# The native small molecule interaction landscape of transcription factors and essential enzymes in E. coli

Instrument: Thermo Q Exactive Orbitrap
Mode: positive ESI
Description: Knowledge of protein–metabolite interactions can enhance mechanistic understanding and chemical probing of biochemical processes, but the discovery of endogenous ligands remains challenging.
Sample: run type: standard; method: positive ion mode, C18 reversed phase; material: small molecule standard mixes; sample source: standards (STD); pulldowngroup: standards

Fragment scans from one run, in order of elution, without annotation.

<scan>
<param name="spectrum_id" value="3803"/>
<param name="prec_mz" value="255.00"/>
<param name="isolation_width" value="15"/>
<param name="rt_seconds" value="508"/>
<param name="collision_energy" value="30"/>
<m_z>57.0706 69.0705 80.9484 81.0704 90.9771 95.0859 98.9845 109.1014 218.8678 249.1844</m_z>
<y>64 42 30 32 31 39 31 31 30 100</y>
</scan>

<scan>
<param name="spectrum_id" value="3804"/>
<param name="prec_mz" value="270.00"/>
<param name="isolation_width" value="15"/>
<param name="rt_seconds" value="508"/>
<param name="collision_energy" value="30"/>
<m_z>51.9408 57.0707 69.0705 71.0862 81.0704 88.0761 95.0859 109.1014 218.8681 220.8842</m_z>
<y>47 100 42 62 53 60 62 44 93 70</y>
</scan>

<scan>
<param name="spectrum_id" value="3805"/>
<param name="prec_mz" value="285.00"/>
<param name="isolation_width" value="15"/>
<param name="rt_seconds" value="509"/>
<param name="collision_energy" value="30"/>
<m_z>57.0706 69.0705 81.0704 95.0859 102.9484 149.0233 218.8683 220.8840 282.2782 284.2945</m_z>
<y>58 49 48 55 48 48 83 100 78 94</y>
</scan>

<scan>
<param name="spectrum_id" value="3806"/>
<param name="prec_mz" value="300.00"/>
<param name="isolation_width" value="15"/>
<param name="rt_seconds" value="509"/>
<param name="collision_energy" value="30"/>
<m_z>57.0707 69.0706 71.0861 80.9484 81.0704 90.9771 95.0859 218.8685 220.8843 236.8786</m_z>
<y>58 43 35 39 36 68 49 100 45 33</y>
</scan>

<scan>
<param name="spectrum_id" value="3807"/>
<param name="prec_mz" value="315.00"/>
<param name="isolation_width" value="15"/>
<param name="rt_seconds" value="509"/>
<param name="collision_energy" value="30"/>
<m_z>57.0706 59.0319 61.0112 75.0267 77.0423 79.0215 91.0578 93.0371 105.0733 313.2733</m_z>
<y>19 16 17 28 75 27 82 100 27 19</y>
</scan>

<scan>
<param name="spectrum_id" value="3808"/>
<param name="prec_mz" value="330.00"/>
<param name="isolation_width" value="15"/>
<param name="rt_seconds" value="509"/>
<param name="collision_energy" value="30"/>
<m_z>57.0706 71.0861 75.0266 81.0702 93.0370 95.0860 98.9846 325.2924 326.2950 327.0777</m_z>
<y>11 10 43 10 100 11 10 42 11 51</y>
</scan>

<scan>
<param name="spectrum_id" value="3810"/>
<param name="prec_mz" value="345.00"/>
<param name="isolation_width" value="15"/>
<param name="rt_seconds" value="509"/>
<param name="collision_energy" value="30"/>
<m_z>59.0319 61.0111 73.0474 75.0266 77.0423 91.0578 93.0370 105.0732 329.3229 330.3258</m_z>
<y>46 38 37 68 93 93 99 33 100 29</y>
</scan>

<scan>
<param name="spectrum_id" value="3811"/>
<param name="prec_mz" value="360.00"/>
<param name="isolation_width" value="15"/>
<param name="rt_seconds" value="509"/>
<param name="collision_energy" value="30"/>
<m_z>57.0707 71.0862 81.0704 90.9771 93.0371 95.0859 109.1014 341.3046 353.2659 354.2696</m_z>
<y>32 19 16 18 44 22 14 21 100 25</y>
</scan>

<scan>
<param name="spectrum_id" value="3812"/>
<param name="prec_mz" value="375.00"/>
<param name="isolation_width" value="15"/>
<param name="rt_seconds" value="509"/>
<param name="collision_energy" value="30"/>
<m_z>57.0707 75.0266 77.0423 80.9485 91.0579 93.0370 105.0736 329.3227 343.3385 357.3551</m_z>
<y>26 32 61 34 90 100 23 42 41 22</y>
</scan>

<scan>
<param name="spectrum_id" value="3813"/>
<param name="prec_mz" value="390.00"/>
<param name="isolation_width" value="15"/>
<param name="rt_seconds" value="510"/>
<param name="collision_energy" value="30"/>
<m_z>57.0706 69.0706 71.0862 80.9483 95.0859 109.1015 149.0232 167.0336 197.2009 377.3535</m_z>
<y>20 11 24 15 11 12 100 15 25 13</y>
</scan>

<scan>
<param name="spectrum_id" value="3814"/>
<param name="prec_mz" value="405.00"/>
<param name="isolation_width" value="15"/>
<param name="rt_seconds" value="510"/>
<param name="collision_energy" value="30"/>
<m_z>57.0707 64.9782 69.0705 80.9483 81.0704 93.0369 107.0530 195.1228 399.3065 399.3521</m_z>
<y>49 47 36 100 41 34 58 34 36 54</y>
</scan>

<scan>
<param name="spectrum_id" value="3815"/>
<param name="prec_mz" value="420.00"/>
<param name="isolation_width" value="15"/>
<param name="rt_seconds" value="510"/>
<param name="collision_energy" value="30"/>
<m_z>57.0707 71.0862 80.9483 85.1018 89.0601 107.0526 119.0857 149.0232 237.0788 413.2685</m_z>
<y>67 100 42 59 33 30 99 88 41 37</y>
</scan>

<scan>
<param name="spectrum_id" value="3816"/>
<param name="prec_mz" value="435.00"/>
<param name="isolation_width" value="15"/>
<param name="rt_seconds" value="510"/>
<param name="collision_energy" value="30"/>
<m_z>57.0707 80.9484 81.0703 89.0602 90.9770 109.1018 133.0860 226.9517 237.0785 239.1493</m_z>
<y>55 85 40 100 87 37 47 72 43 73</y>
</scan>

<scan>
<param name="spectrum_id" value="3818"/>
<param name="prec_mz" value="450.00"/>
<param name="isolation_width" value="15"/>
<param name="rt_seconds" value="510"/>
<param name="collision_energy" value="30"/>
<m_z>57.0707 59.0611 64.9780 80.9484 89.0602 90.9771 95.0858 149.0234 239.1494 443.3369</m_z>
<y>65 64 60 82 70 68 55 100 75 66</y>
</scan>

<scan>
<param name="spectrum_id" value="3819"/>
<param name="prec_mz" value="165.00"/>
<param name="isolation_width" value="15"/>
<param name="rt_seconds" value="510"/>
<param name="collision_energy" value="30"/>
<m_z>89.0713 104.9635 109.0650 122.9739 132.9586 157.0176 158.0167 158.1537 163.0388 163.1115</m_z>
<y>24 25 29 26 47 30 24 23 27 100</y>
</scan>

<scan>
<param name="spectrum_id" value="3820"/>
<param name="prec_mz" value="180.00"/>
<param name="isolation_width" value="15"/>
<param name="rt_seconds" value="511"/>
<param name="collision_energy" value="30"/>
<m_z>116.9663 119.9509 123.0805 130.9818 132.9587 144.9972 149.0232 159.0130 163.9769 177.9563</m_z>
<y>34 16 20 27 23 17 18 100 20 15</y>
</scan>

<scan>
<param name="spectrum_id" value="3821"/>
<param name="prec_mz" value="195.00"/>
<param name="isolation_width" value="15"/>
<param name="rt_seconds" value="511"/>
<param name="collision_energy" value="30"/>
<m_z>57.0706 69.0706 74.0970 81.0704 95.0859 111.1170 139.1116 156.9982 187.0086 195.1737</m_z>
<y>39 66 73 34 37 34 49 57 100 35</y>
</scan>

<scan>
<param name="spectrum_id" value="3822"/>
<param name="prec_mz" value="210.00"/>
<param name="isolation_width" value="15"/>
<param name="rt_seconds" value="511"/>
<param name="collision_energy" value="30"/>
<m_z>80.9484 141.0003 149.0234 171.0137 186.9688 187.0085 201.0243 202.9636 209.1165 209.1534</m_z>
<y>47 28 28 54 33 25 83 100 24 23</y>
</scan>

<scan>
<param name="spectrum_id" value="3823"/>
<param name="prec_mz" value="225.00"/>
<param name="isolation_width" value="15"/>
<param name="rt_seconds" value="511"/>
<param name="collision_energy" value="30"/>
<m_z>57.0706 81.0704 90.9771 93.0704 95.0495 95.0859 141.0005 185.0295 215.0399 224.1281</m_z>
<y>12 14 100 12 15 15 15 21 34 16</y>
</scan>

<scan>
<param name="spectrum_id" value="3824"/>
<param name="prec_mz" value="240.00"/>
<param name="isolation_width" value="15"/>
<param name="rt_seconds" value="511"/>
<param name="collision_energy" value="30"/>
<m_z>57.0707 58.0659 81.0704 91.0582 95.0859 123.1168 223.0634 237.0790 237.1471 238.0799</m_z>
<y>24 37 18 18 16 14 26 100 14 22</y>
</scan>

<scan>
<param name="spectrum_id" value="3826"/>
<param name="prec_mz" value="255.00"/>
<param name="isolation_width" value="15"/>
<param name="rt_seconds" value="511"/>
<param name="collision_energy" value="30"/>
<m_z>57.0706 69.0705 80.9483 81.0704 95.0859 98.9845 215.0401 218.8683 249.1844 251.1265</m_z>
<y>57 33 33 39 46 30 31 34 100 29</y>
</scan>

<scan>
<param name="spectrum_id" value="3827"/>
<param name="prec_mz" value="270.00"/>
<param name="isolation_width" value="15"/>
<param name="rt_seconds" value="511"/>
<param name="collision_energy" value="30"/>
<m_z>51.9408 57.0707 69.0706 71.0862 81.0704 88.0762 95.0859 109.1014 218.8683 220.8845</m_z>
<y>54 100 48 59 54 71 65 49 95 68</y>
</scan>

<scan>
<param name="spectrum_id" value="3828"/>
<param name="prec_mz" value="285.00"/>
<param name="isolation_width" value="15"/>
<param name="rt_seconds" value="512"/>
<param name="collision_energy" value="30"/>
<m_z>57.0707 69.0706 81.0704 95.0859 102.9485 149.0235 218.8685 220.8842 282.2779 284.2943</m_z>
<y>57 52 41 45 47 46 76 100 73 79</y>
</scan>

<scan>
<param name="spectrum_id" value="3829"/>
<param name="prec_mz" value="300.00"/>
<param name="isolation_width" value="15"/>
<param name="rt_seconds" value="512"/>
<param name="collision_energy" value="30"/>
<m_z>57.0706 69.0706 80.9484 81.0705 83.0859 90.9771 95.0858 109.1017 218.8682 220.8848</m_z>
<y>70 45 35 38 30 59 46 33 100 42</y>
</scan>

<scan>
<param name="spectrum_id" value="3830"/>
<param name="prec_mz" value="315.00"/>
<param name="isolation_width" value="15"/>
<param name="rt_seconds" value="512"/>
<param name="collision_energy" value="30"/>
<m_z>57.0707 59.0319 61.0112 75.0267 77.0423 79.0215 91.0579 93.0371 105.0733 313.2733</m_z>
<y>20 15 17 25 77 27 81 100 25 19</y>
</scan>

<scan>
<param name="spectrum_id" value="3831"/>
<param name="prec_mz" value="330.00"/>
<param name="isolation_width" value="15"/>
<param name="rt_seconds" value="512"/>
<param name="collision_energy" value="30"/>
<m_z>57.0706 71.0862 75.0266 77.0424 93.0371 95.0860 325.2924 326.2962 327.0781 328.3396</m_z>
<y>13 12 40 14 100 13 42 13 21 12</y>
</scan>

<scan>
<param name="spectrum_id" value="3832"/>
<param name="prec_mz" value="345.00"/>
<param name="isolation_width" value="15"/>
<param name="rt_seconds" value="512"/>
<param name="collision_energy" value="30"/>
<m_z>59.0319 61.0111 73.0475 75.0266 77.0423 91.0578 93.0370 105.0732 329.3229 330.3258</m_z>
<y>33 30 26 51 71 65 70 21 100 27</y>
</scan>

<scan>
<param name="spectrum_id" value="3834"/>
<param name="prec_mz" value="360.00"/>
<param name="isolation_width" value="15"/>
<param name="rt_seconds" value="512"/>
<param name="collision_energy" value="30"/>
<m_z>57.0707 71.0862 81.0704 90.9771 93.0371 95.0859 109.1015 341.3050 353.2659 354.2686</m_z>
<y>30 22 16 28 41 27 21 24 100 30</y>
</scan>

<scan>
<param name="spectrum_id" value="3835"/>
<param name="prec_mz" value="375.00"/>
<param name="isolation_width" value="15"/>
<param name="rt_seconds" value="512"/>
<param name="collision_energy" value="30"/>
<m_z>57.0706 75.0266 77.0423 80.9485 91.0580 93.0370 105.0734 329.3233 343.3388 357.3536</m_z>
<y>30 27 51 28 90 100 28 70 72 43</y>
</scan>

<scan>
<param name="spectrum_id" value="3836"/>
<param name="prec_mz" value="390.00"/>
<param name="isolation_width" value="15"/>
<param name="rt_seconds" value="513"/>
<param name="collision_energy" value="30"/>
<m_z>57.0706 69.0705 71.0863 80.9484 89.0602 149.0233 167.0337 195.1230 197.2012 377.3549</m_z>
<y>21 10 20 12 13 100 12 10 22 9</y>
</scan>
